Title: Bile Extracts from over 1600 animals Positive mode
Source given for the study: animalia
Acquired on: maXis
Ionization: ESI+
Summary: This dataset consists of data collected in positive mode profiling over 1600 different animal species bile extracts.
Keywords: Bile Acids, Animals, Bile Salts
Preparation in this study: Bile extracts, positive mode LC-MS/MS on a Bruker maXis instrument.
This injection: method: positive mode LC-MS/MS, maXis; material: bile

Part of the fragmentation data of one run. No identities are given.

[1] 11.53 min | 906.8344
[158.9637, 9%], [159.9666, 2%], [226.8862, 2%], [226.9528, 100%], [227.9516, 4%], [291.1661, 2%], [294.9338, 11%], [295.9464, 3%], [319.2236, 3%], [321.2472, 2%], [331.1913, 3%], [335.1981, 3%], [362.8307, 2%], [362.8706, 4%], [362.9276, 30%], [363.9217, 2%], [430.8394, 2%], [430.9187, 39%], [498.9013, 7%], [535.3117, 2%], [566.8392, 3%], [566.8956, 8%], [586.9158, 2%], [634.8736, 3%], [841.6859, 11%], [842.7008, 7%], [902.7446, 3%], [903.7549, 5%]

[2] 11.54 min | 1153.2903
[226.9535, 16%], [270.9822, 12%], [299.0697, 5%], [300.0468, 5%], [357.0553, 5%], [362.9343, 6%], [371.0887, 5%], [372.0936, 6%], [373.1013, 6%], [386.0829, 5%], [430.1074, 5%], [430.9261, 14%], [438.8974, 5%], [472.8930, 13%], [474.9473, 12%], [584.8091, 5%], [770.8754, 5%], [883.7379, 5%], [927.8021, 5%], [1018.2598, 6%], [1139.1689, 5%], [1151.1182, 6%], [1151.1807, 14%], [1151.2798, 75%], [1153.2885, 100%]

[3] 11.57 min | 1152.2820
[225.0440, 2%], [226.9542, 2%], [294.9307, 1%], [298.0680, 1%], [299.0613, 2%], [300.0534, 1%], [301.0554, 1%], [354.9969, 1%], [355.0676, 7%], [356.0764, 3%], [357.0654, 2%], [358.0706, 1%], [358.9957, 1%], [359.0290, 3%], [359.9761, 1%], [362.9135, 1%], [363.0403, 1%], [371.1064, 2%], [372.0884, 2%], [373.1043, 2%], [429.0841, 1%], [430.0907, 3%], [430.9109, 2%], [431.0927, 2%], [445.1212, 2%], [446.1143, 1%], [447.1070, 2%], [448.1360, 1%], [474.9442, 1%], [498.9008, 1%], [540.8765, 1%], [542.9238, 1%], [566.8752, 1%], [610.9418, 1%], [676.8620, 1%], [1152.2834, 100%]

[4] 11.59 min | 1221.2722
[211.0193, 15%], [226.9509, 10%], [285.0391, 14%], [287.0421, 7%], [362.9241, 8%], [430.9170, 7%], [467.0997, 18%], [468.1117, 13%], [469.1010, 20%], [541.1193, 100%], [542.1187, 55%], [543.1179, 41%], [544.1154, 21%], [581.1060, 19%], [582.1202, 7%], [615.1382, 40%], [616.1440, 27%], [617.1089, 12%], [617.1375, 13%], [655.0582, 8%], [655.1312, 33%], [656.1356, 11%], [657.1198, 13%], [658.1331, 14%], [689.1510, 8%], [691.1639, 7%], [729.0918, 8%], [729.1427, 13%], [730.1444, 9%], [1151.2944, 29%], [1152.2883, 41%], [1153.2679, 27%], [1154.2838, 25%], [1155.1902, 7%], [1155.2820, 15%], [1156.2882, 7%]

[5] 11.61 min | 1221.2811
[211.0152, 9%], [285.0438, 7%], [406.9646, 6%], [433.0659, 6%], [467.1013, 33%], [468.1058, 14%], [469.1023, 14%], [507.0894, 7%], [541.1223, 100%], [542.1248, 48%], [543.1196, 35%], [544.1326, 10%], [545.1192, 9%], [581.1139, 12%], [583.1094, 7%], [615.1423, 38%], [616.1415, 17%], [617.1152, 11%], [617.1418, 15%], [655.1368, 32%], [656.1367, 19%], [657.0984, 13%], [657.1425, 21%], [658.1260, 9%], [659.1379, 9%], [689.1542, 11%], [729.1583, 10%], [730.1530, 6%], [1151.2708, 24%], [1152.2861, 42%], [1153.1887, 11%], [1153.2920, 52%], [1154.2871, 22%], [1155.2814, 13%], [1156.2762, 9%], [1173.2988, 8%]

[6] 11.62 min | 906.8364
[158.9666, 6%], [226.9532, 100%], [227.9530, 3%], [292.1683, 2%], [294.9450, 7%], [298.0333, 3%], [298.9538, 2%], [321.2461, 2%], [333.2025, 2%], [362.9265, 30%], [363.9267, 4%], [430.9209, 20%], [431.9223, 2%], [432.9024, 5%], [498.9012, 7%], [566.8797, 4%], [576.5358, 2%], [841.6812, 5%], [842.7015, 6%], [843.7231, 4%], [903.7532, 2%]

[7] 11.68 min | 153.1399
[96.0664, 10%], [96.0846, 8%], [111.0903, 7%], [115.0544, 5%], [125.1073, 10%], [153.1386, 100%]

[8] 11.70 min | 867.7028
[113.1376, 2%], [138.1380, 2%], [158.9678, 4%], [167.1401, 2%], [226.9162, 2%], [226.9494, 19%], [251.2057, 2%], [291.0518, 2%], [291.1291, 3%], [291.1909, 20%], [292.1938, 5%], [293.2049, 3%], [294.9242, 4%], [319.1595, 2%], [319.2238, 17%], [320.2312, 4%], [362.9211, 5%], [407.9234, 2%], [430.9196, 3%], [498.9058, 3%], [577.5172, 2%], [585.4504, 7%], [586.3950, 2%], [586.4384, 3%], [587.4546, 4%], [611.3810, 2%], [611.4630, 10%], [612.4638, 5%], [613.4233, 3%], [613.4786, 3%], [614.4614, 2%], [614.4930, 3%], [616.4835, 2%], [639.5151, 2%], [729.6240, 2%], [867.7064, 100%]

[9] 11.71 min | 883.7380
[135.0009, 9%], [158.9616, 8%], [200.9569, 15%], [202.9869, 5%], [226.9526, 31%], [269.9937, 13%], [270.9504, 15%], [270.9760, 16%], [271.9737, 5%], [319.2237, 19%], [321.2439, 9%], [322.2404, 7%], [336.9236, 7%], [337.2363, 5%], [351.2414, 6%], [362.9198, 9%], [404.9385, 5%], [430.8774, 7%], [430.9185, 7%], [472.9611, 5%], [475.0807, 6%], [568.0010, 5%], [599.4248, 6%], [601.4393, 6%], [601.4729, 6%], [602.4835, 5%], [631.4901, 7%], [641.4783, 6%], [881.5994, 10%], [881.7115, 33%], [883.7366, 100%]

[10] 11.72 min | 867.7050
[135.0000, 3%], [153.1371, 2%], [154.1134, 2%], [158.9659, 2%], [174.9477, 2%], [226.9541, 21%], [291.1500, 2%], [291.1882, 21%], [292.1872, 4%], [293.1940, 4%], [311.2596, 2%], [319.2260, 20%], [320.2175, 3%], [321.2483, 2%], [362.9099, 7%], [392.8725, 3%], [430.9225, 3%], [571.4774, 3%], [573.4949, 2%], [577.5099, 3%], [585.4437, 12%], [586.4063, 2%], [586.4610, 2%], [587.4673, 3%], [588.4699, 2%], [589.4957, 3%], [599.4731, 3%], [611.4656, 11%], [612.4585, 8%], [613.3709, 3%], [613.4344, 4%], [613.4785, 7%], [614.4949, 3%], [639.5048, 5%], [801.6625, 2%], [867.7027, 100%]

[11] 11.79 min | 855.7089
[134.0162, 5%], [175.0313, 7%], [186.9870, 5%], [226.9553, 45%], [291.2035, 7%], [294.8922, 5%], [294.9346, 7%], [312.0338, 6%], [319.2205, 6%], [362.9204, 16%], [379.9101, 12%], [380.8626, 6%], [380.9046, 5%], [385.2200, 7%], [430.8892, 9%], [430.9243, 11%], [446.9798, 7%], [447.9097, 19%], [449.8601, 5%], [542.9332, 5%], [559.4645, 5%], [652.9713, 7%], [852.7021, 6%], [853.6912, 17%], [855.7083, 100%]

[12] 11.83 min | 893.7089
[109.0990, 5%], [125.0650, 3%], [153.0609, 3%], [158.9676, 4%], [204.1411, 3%], [226.9537, 28%], [239.2372, 3%], [243.9416, 3%], [270.9846, 4%], [280.9663, 3%], [291.1942, 15%], [292.1606, 3%], [293.2069, 11%], [294.9286, 3%], [318.2144, 3%], [319.1985, 11%], [319.2250, 17%], [321.2238, 4%], [336.9238, 4%], [352.8876, 3%], [362.9306, 4%], [404.8968, 3%], [404.9192, 4%], [585.4592, 3%], [603.5083, 3%], [611.4574, 12%], [612.4469, 8%], [613.4839, 6%], [639.4931, 7%], [828.7231, 4%], [889.7175, 7%], [893.7183, 100%]

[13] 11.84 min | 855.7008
[158.9606, 4%], [159.9693, 3%], [176.0686, 3%], [226.9567, 26%], [243.9465, 4%], [265.9572, 3%], [294.9324, 7%], [298.0169, 3%], [312.0419, 5%], [319.2225, 6%], [321.2380, 4%], [362.8941, 4%], [362.9252, 9%], [379.9164, 3%], [430.9061, 10%], [447.9081, 8%], [448.0074, 3%], [514.8630, 5%], [515.7975, 3%], [515.8562, 3%], [515.8935, 5%], [582.9030, 3%], [583.8770, 5%], [599.4672, 3%], [601.4756, 3%], [614.5067, 3%], [654.2532, 3%], [852.5714, 3%], [853.6198, 3%], [853.6744, 6%], [855.7025, 100%]

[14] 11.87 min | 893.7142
[121.0888, 4%], [134.9954, 4%], [174.9960, 4%], [216.9227, 4%], [226.9528, 15%], [284.9601, 4%], [291.1915, 15%], [292.1944, 4%], [293.2023, 6%], [298.9919, 4%], [317.2053, 5%], [319.2209, 24%], [320.2203, 9%], [321.2377, 7%], [362.9268, 8%], [430.9156, 9%], [483.0373, 4%], [538.0323, 4%], [540.8977, 4%], [542.9607, 4%], [549.6692, 4%], [576.5013, 6%], [611.4549, 20%], [612.4063, 5%], [612.4478, 4%], [612.4878, 6%], [613.3801, 4%], [614.4807, 4%], [625.4617, 4%], [639.4539, 6%], [640.5062, 4%], [890.7585, 4%], [893.7170, 100%]

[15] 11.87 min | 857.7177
[158.9692, 9%], [172.0372, 6%], [226.9184, 11%], [226.9531, 64%], [239.2366, 5%], [243.9401, 9%], [244.9823, 6%], [293.2056, 7%], [294.9412, 6%], [305.2097, 6%], [319.2247, 44%], [321.2447, 8%], [337.2754, 5%], [362.9264, 15%], [447.8967, 7%], [448.0120, 6%], [462.9403, 5%], [537.4393, 9%], [537.4753, 7%], [559.4264, 6%], [563.4181, 7%], [577.4474, 8%], [585.4154, 9%], [599.4598, 15%], [601.4672, 13%], [602.4622, 6%], [613.4202, 8%], [614.4775, 6%], [615.4941, 11%], [853.6650, 6%], [853.7084, 6%], [854.6993, 6%], [855.4893, 10%], [855.5367, 10%], [855.7026, 100%], [857.7086, 97%]

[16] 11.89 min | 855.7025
[158.9631, 8%], [206.1282, 4%], [226.9542, 45%], [243.9450, 6%], [244.9260, 3%], [244.9795, 6%], [270.9933, 4%], [291.1919, 6%], [293.2044, 6%], [294.9498, 6%], [307.2279, 4%], [310.9268, 3%], [311.9020, 4%], [311.9279, 5%], [312.0341, 7%], [314.9969, 4%], [319.2224, 25%], [320.2335, 4%], [321.2339, 9%], [362.9261, 11%], [379.8970, 4%], [380.9394, 3%], [430.9229, 7%], [447.9051, 7%], [448.0393, 4%], [537.4749, 4%], [559.4594, 4%], [585.4503, 4%], [588.4576, 4%], [599.4604, 7%], [600.4503, 6%], [601.4815, 10%], [602.4910, 5%], [613.4160, 4%], [853.6940, 10%], [855.6977, 100%]

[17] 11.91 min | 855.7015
[121.0953, 4%], [158.9682, 11%], [165.1311, 4%], [175.0327, 4%], [175.1043, 4%], [219.9383, 4%], [226.9552, 46%], [227.9319, 4%], [243.9298, 4%], [243.9533, 4%], [291.1993, 8%], [293.1973, 7%], [311.9277, 4%], [312.0332, 7%], [319.2213, 26%], [320.2198, 5%], [321.2349, 5%], [362.9245, 10%], [379.9137, 7%], [380.9566, 5%], [430.9128, 4%], [447.8983, 4%], [515.9009, 4%], [575.4224, 4%], [581.5341, 4%], [586.4484, 4%], [599.4671, 15%], [601.4815, 7%], [602.4831, 4%], [613.4695, 7%], [614.4895, 5%], [627.4922, 5%], [851.6915, 4%], [852.7137, 5%], [853.6882, 7%], [855.7043, 100%]

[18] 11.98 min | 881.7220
[111.1227, 4%], [158.9616, 12%], [200.9532, 17%], [226.9545, 38%], [227.9387, 6%], [270.9748, 21%], [279.1778, 4%], [291.1401, 4%], [294.9313, 4%], [305.2104, 11%], [309.2575, 4%], [319.1608, 6%], [319.2191, 23%], [320.1864, 5%], [320.2166, 8%], [321.1950, 5%], [321.2467, 7%], [336.9307, 13%], [337.9385, 4%], [362.9338, 7%], [404.9159, 4%], [406.9462, 9%], [430.9299, 4%], [472.8990, 4%], [474.9369, 5%], [563.4850, 8%], [588.4844, 4%], [599.4161, 6%], [599.4615, 13%], [601.4756, 5%], [613.4730, 5%], [627.5118, 6%], [629.5065, 7%], [639.4985, 7%], [879.6968, 11%], [881.7237, 100%]

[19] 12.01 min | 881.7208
[158.9503, 3%], [158.9691, 7%], [200.9211, 4%], [200.9538, 10%], [226.9473, 20%], [268.9318, 5%], [270.9763, 20%], [291.1973, 3%], [293.2015, 9%], [294.9332, 7%], [319.2280, 20%], [320.2093, 6%], [321.2154, 4%], [321.2419, 9%], [322.2407, 5%], [336.9298, 8%], [337.2679, 3%], [338.9703, 3%], [349.1891, 4%], [362.9252, 9%], [379.9164, 5%], [404.9171, 7%], [430.9203, 3%], [474.9400, 5%], [542.8824, 3%], [563.4972, 4%], [599.4584, 20%], [601.4517, 4%], [611.4318, 5%], [625.4675, 5%], [627.4925, 8%], [629.4612, 3%], [639.4999, 3%], [641.5094, 5%], [879.6529, 4%], [881.7172, 100%]

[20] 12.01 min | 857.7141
[158.9648, 14%], [169.2041, 4%], [200.9526, 7%], [217.9329, 3%], [225.0628, 4%], [226.9507, 37%], [243.9424, 8%], [279.2064, 4%], [291.1895, 6%], [293.1675, 4%], [293.1991, 4%], [294.8686, 3%], [305.2040, 5%], [319.2229, 26%], [320.2187, 7%], [321.2347, 13%], [322.2433, 4%], [333.2124, 5%], [362.9261, 13%], [379.8831, 4%], [393.8973, 3%], [430.8931, 5%], [447.8922, 11%], [537.4796, 4%], [587.4628, 6%], [599.4538, 7%], [600.4791, 4%], [601.4830, 11%], [602.4716, 5%], [613.4681, 6%], [614.4818, 4%], [615.5001, 4%], [854.7106, 4%], [855.5599, 4%], [855.7011, 100%], [857.7148, 69%]

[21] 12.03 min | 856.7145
[95.0783, 5%], [158.9650, 25%], [200.9255, 7%], [226.9518, 73%], [227.9520, 8%], [243.9459, 17%], [270.9757, 7%], [291.1952, 10%], [294.9390, 14%], [311.9241, 6%], [312.0411, 8%], [319.2278, 28%], [320.2314, 9%], [321.2271, 5%], [321.2528, 8%], [322.2291, 5%], [362.9280, 14%], [379.8649, 5%], [379.9173, 5%], [380.9408, 6%], [430.9183, 14%], [444.9037, 6%], [447.8945, 7%], [448.9476, 5%], [559.4827, 6%], [566.8833, 7%], [573.4437, 6%], [577.4875, 5%], [599.4755, 20%], [600.4467, 10%], [601.4835, 7%], [626.0967, 5%], [853.5308, 5%], [853.7044, 9%], [854.7387, 7%], [856.7068, 100%]

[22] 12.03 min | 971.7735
[107.0892, 3%], [158.9622, 6%], [220.0612, 2%], [226.8707, 4%], [226.8952, 4%], [226.9513, 100%], [227.9579, 4%], [232.2710, 3%], [270.9752, 2%], [294.9411, 9%], [339.2527, 4%], [362.9232, 38%], [363.9332, 2%], [377.9355, 2%], [379.9340, 3%], [395.1973, 3%], [427.1291, 2%], [430.9081, 31%], [498.8794, 11%], [566.8486, 4%], [566.8802, 7%], [634.8861, 6%], [687.5291, 3%], [967.7789, 6%], [968.7409, 3%], [968.7781, 4%], [969.7676, 7%]

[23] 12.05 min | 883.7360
[95.0892, 7%], [135.0003, 9%], [158.9677, 8%], [200.9558, 18%], [226.9556, 34%], [243.9411, 6%], [270.9772, 25%], [291.1938, 6%], [293.1981, 4%], [305.1740, 5%], [305.2080, 5%], [319.2240, 22%], [320.2118, 5%], [321.1692, 4%], [321.2447, 8%], [336.9281, 11%], [362.9071, 5%], [362.9383, 6%], [404.9029, 5%], [406.9430, 5%], [430.9234, 11%], [475.0476, 4%], [498.9084, 6%], [564.5051, 4%], [599.3951, 4%], [599.4268, 8%], [599.4988, 5%], [600.4535, 7%], [601.4869, 5%], [612.4653, 5%], [613.4710, 10%], [625.5010, 4%], [627.4991, 6%], [639.4221, 5%], [881.7242, 100%], [883.7306, 82%]

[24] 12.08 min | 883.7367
[135.0051, 8%], [158.9641, 14%], [200.9545, 26%], [226.9498, 44%], [243.9336, 6%], [265.9433, 4%], [270.9574, 10%], [270.9785, 10%], [291.1944, 5%], [319.2161, 19%], [320.2208, 7%], [320.2469, 6%], [321.2376, 8%], [322.2324, 5%], [336.8969, 6%], [336.9298, 10%], [349.1934, 4%], [362.9349, 7%], [404.9153, 5%], [406.9464, 6%], [472.8983, 6%], [474.9218, 5%], [564.4953, 9%], [599.3370, 5%], [601.4725, 7%], [613.4592, 17%], [614.4724, 4%], [625.4843, 6%], [626.4808, 7%], [631.5229, 4%], [639.5076, 4%], [640.5033, 5%], [881.5338, 10%], [881.5943, 9%], [881.7167, 96%], [883.7269, 100%]

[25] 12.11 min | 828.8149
[135.0109, 5%], [139.1444, 7%], [157.1192, 5%], [158.9646, 33%], [200.9530, 31%], [216.9230, 24%], [218.9159, 12%], [226.9530, 100%], [243.9402, 13%], [270.9797, 22%], [294.9438, 12%], [312.0572, 7%], [326.8898, 6%], [336.9277, 22%], [348.9941, 5%], [352.8970, 11%], [353.0068, 6%], [353.8879, 5%], [354.8701, 10%], [356.9374, 6%], [362.9272, 15%], [377.9504, 5%], [404.9250, 8%], [420.8854, 11%], [430.8894, 8%], [430.9276, 6%], [446.8876, 7%], [540.9059, 5%], [625.8726, 6%], [667.8854, 6%], [825.6019, 10%], [825.7029, 6%], [826.6943, 5%]

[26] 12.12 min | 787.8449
[135.0061, 7%], [158.9657, 46%], [174.9571, 12%], [175.0438, 6%], [176.0621, 6%], [184.0811, 9%], [200.9573, 25%], [216.9158, 7%], [218.9174, 6%], [226.9527, 100%], [227.9525, 6%], [242.1339, 6%], [243.9419, 32%], [244.9781, 6%], [270.9725, 8%], [282.0828, 6%], [294.9166, 8%], [294.9441, 18%], [310.8978, 7%], [310.9364, 12%], [311.9306, 8%], [336.9156, 8%], [362.8958, 8%], [364.9725, 5%], [378.9135, 8%], [379.9162, 20%], [380.9246, 6%], [461.8646, 5%], [565.1531, 6%]

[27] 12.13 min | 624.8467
[125.9872, 6%], [135.0048, 3%], [158.9391, 5%], [158.9654, 14%], [184.8846, 3%], [200.9506, 40%], [201.9606, 4%], [216.9241, 13%], [226.9518, 18%], [227.9408, 3%], [247.9253, 3%], [268.9416, 3%], [270.9655, 3%], [294.9388, 4%], [331.9438, 4%], [336.9143, 7%], [351.9295, 3%], [393.9690, 3%], [415.9486, 5%], [455.9891, 5%], [477.9980, 6%], [540.0128, 20%], [540.9971, 3%], [558.0034, 5%], [622.0276, 100%], [622.9222, 3%], [623.0236, 20%]

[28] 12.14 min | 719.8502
[107.9709, 10%], [158.9628, 25%], [174.9548, 7%], [200.9566, 19%], [217.0866, 5%], [226.9536, 100%], [227.9560, 7%], [243.9199, 9%], [243.9438, 25%], [244.9824, 9%], [294.9576, 8%], [310.9408, 8%], [311.8102, 5%], [336.9098, 7%], [378.9166, 8%], [380.9607, 5%]

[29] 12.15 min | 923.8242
[158.9625, 11%], [174.9484, 5%], [200.9200, 6%], [200.9536, 26%], [216.9035, 5%], [218.9336, 5%], [226.8722, 5%], [226.8931, 8%], [226.9529, 100%], [243.9397, 35%], [294.9250, 10%], [294.9484, 13%], [301.1283, 5%], [310.9241, 6%], [311.9268, 10%], [319.2368, 5%], [336.9312, 12%], [359.8718, 6%], [362.9277, 21%], [369.8790, 6%], [378.9109, 18%], [379.9075, 16%], [380.9554, 7%], [430.9080, 14%], [447.8934, 18%], [448.9145, 6%], [502.8571, 5%], [514.8046, 7%], [515.8721, 9%], [582.8256, 5%], [583.8520, 6%], [855.6243, 5%], [855.6693, 6%], [857.7344, 9%], [895.6781, 6%], [921.7333, 6%]

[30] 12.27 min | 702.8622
[158.9639, 23%], [159.9696, 1%], [184.0686, 3%], [226.9521, 100%], [227.9525, 3%], [228.9536, 2%], [294.9371, 5%], [362.8439, 1%], [362.9259, 11%], [430.9160, 5%]

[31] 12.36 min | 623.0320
[125.9883, 5%], [216.9440, 5%], [248.9794, 10%], [262.9264, 4%], [269.9348, 7%], [287.9527, 5%], [289.9417, 9%], [290.9286, 6%], [291.9394, 5%], [309.9487, 7%], [311.9490, 7%], [329.9583, 6%], [331.9524, 16%], [333.9588, 7%], [351.9543, 11%], [353.9343, 6%], [353.9581, 8%], [371.9691, 4%], [391.9771, 6%], [393.9224, 6%], [393.9711, 18%], [395.9660, 6%], [413.9733, 10%], [415.9669, 10%], [455.9346, 5%], [455.9777, 13%], [457.9770, 6%], [475.9936, 20%], [477.8946, 4%], [477.9930, 32%], [478.9900, 8%], [540.0079, 100%], [541.0150, 11%], [558.0159, 23%], [559.0325, 5%], [623.0342, 86%]

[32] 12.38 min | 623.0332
[204.9472, 4%], [247.9346, 9%], [248.9798, 5%], [274.9312, 6%], [289.9400, 10%], [290.9271, 13%], [309.9538, 4%], [311.9558, 4%], [331.9210, 8%], [331.9547, 11%], [333.9545, 7%], [334.9350, 5%], [351.9594, 11%], [353.9384, 4%], [353.9597, 6%], [371.9670, 4%], [373.9662, 7%], [393.9648, 21%], [394.9769, 4%], [395.9614, 5%], [413.9751, 18%], [415.9713, 23%], [455.9879, 25%], [456.9888, 4%], [457.9964, 7%], [475.9928, 26%], [476.9990, 4%], [477.9883, 34%], [478.9971, 6%], [494.0039, 4%], [539.8754, 4%], [540.0057, 96%], [541.0109, 14%], [558.0143, 30%], [559.0237, 10%], [623.0300, 100%]

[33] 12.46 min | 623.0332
[206.9718, 4%], [245.9325, 4%], [269.9497, 5%], [274.9327, 6%], [289.9455, 8%], [290.9285, 4%], [291.9414, 7%], [292.9228, 4%], [309.9555, 5%], [311.9486, 5%], [329.9625, 6%], [331.9507, 14%], [333.9460, 6%], [349.9689, 5%], [351.9577, 10%], [352.9493, 4%], [353.9523, 5%], [373.9600, 4%], [391.9702, 4%], [393.9695, 26%], [395.9646, 9%], [413.9726, 16%], [415.9726, 15%], [416.9588, 4%], [455.9845, 20%], [457.9868, 4%], [475.9939, 26%], [476.9971, 4%], [477.9866, 44%], [478.9860, 4%], [494.0024, 4%], [539.8741, 5%], [540.0064, 100%], [541.0135, 12%], [558.0123, 25%], [623.0324, 97%]

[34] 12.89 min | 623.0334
[125.9919, 4%], [168.0055, 4%], [245.9392, 6%], [269.9396, 4%], [274.9342, 5%], [287.9469, 7%], [289.9501, 7%], [290.9296, 7%], [291.9396, 6%], [311.9493, 8%], [329.9598, 5%], [331.9552, 13%], [332.9373, 4%], [333.9502, 5%], [349.9700, 4%], [351.9590, 10%], [352.9475, 4%], [353.9535, 8%], [371.9691, 5%], [373.9684, 6%], [393.9707, 30%], [395.9608, 6%], [413.9764, 17%], [414.9728, 4%], [415.9734, 15%], [455.9884, 21%], [457.9868, 10%], [475.9933, 31%], [476.9865, 4%], [477.9881, 43%], [478.9820, 6%], [539.8836, 5%], [540.0069, 100%], [541.0095, 14%], [558.0170, 42%], [623.0309, 96%]

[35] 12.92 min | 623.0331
[125.9923, 4%], [247.9322, 3%], [248.9801, 4%], [265.9441, 4%], [269.9367, 4%], [274.9342, 4%], [287.9499, 5%], [289.9449, 10%], [290.9286, 5%], [291.9398, 5%], [311.9497, 4%], [329.9595, 6%], [331.9520, 14%], [333.9499, 4%], [349.9662, 3%], [351.9579, 10%], [352.9205, 3%], [353.9551, 4%], [354.9410, 4%], [373.9643, 5%], [391.9808, 4%], [393.9700, 28%], [395.9696, 5%], [413.9765, 19%], [415.9700, 14%], [416.9712, 4%], [455.9862, 25%], [457.9858, 6%], [475.9933, 24%], [477.9862, 37%], [478.9902, 5%], [540.0046, 100%], [541.0092, 12%], [558.0161, 38%], [559.0210, 5%], [623.0298, 94%]

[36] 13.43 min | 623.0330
[125.9911, 4%], [245.9394, 4%], [269.9379, 4%], [274.9383, 4%], [287.9496, 7%], [289.9463, 7%], [290.9285, 5%], [291.9363, 4%], [329.9598, 4%], [331.9550, 13%], [333.9510, 5%], [349.9629, 4%], [351.9608, 10%], [352.9445, 3%], [353.9526, 6%], [373.9622, 4%], [393.9702, 25%], [395.9698, 4%], [411.9854, 3%], [413.9773, 12%], [415.9746, 16%], [416.9651, 3%], [455.9890, 22%], [457.9797, 9%], [475.9939, 28%], [477.9902, 37%], [478.9844, 5%], [540.0062, 100%], [541.0115, 12%], [558.0168, 33%], [559.0193, 4%], [623.0322, 90%]

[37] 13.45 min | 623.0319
[125.9912, 5%], [204.9761, 5%], [269.9397, 6%], [274.9321, 3%], [287.9455, 4%], [289.9410, 8%], [290.9293, 6%], [291.9405, 6%], [309.9482, 3%], [329.9601, 6%], [331.9540, 15%], [333.9507, 4%], [351.9592, 8%], [353.9518, 7%], [354.9388, 3%], [373.9605, 5%], [393.9724, 24%], [395.9672, 4%], [411.9858, 4%], [413.9795, 18%], [415.9716, 16%], [416.9636, 4%], [455.9863, 22%], [457.9847, 7%], [475.9931, 27%], [476.9961, 3%], [477.9877, 44%], [478.9835, 4%], [540.0046, 100%], [541.0112, 11%], [558.0170, 34%], [559.0214, 5%], [623.0323, 84%]

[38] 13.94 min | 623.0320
[125.9928, 5%], [204.9726, 4%], [269.9371, 4%], [274.9321, 3%], [287.9451, 5%], [289.9423, 9%], [290.9279, 4%], [291.9401, 6%], [311.9509, 3%], [329.9577, 5%], [331.9551, 11%], [333.9504, 6%], [351.9606, 7%], [353.9547, 4%], [371.9713, 3%], [373.9675, 4%], [393.9718, 24%], [395.9682, 5%], [411.9836, 4%], [413.9755, 15%], [415.9690, 14%], [416.9601, 3%], [455.9874, 23%], [457.9836, 6%], [475.9946, 25%], [477.9865, 34%], [478.9771, 5%], [494.0054, 4%], [540.0057, 100%], [541.0082, 12%], [558.0194, 31%], [559.0208, 5%], [623.0330, 86%]

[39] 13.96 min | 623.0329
[125.9909, 4%], [204.9752, 4%], [247.9334, 4%], [269.9342, 5%], [287.9494, 5%], [289.9401, 7%], [290.9248, 4%], [291.9419, 5%], [292.9216, 4%], [311.9516, 4%], [329.9561, 5%], [331.9554, 14%], [333.9496, 5%], [351.9598, 12%], [352.9470, 4%], [353.9585, 6%], [373.9686, 4%], [391.9789, 5%], [393.9695, 25%], [395.9702, 5%], [411.9820, 4%], [413.9786, 19%], [414.9607, 4%], [415.9736, 16%], [455.9870, 21%], [457.9844, 9%], [475.9941, 26%], [477.9899, 42%], [478.9822, 6%], [540.0062, 100%], [541.0128, 12%], [558.0189, 38%], [559.0196, 4%], [623.0314, 95%]
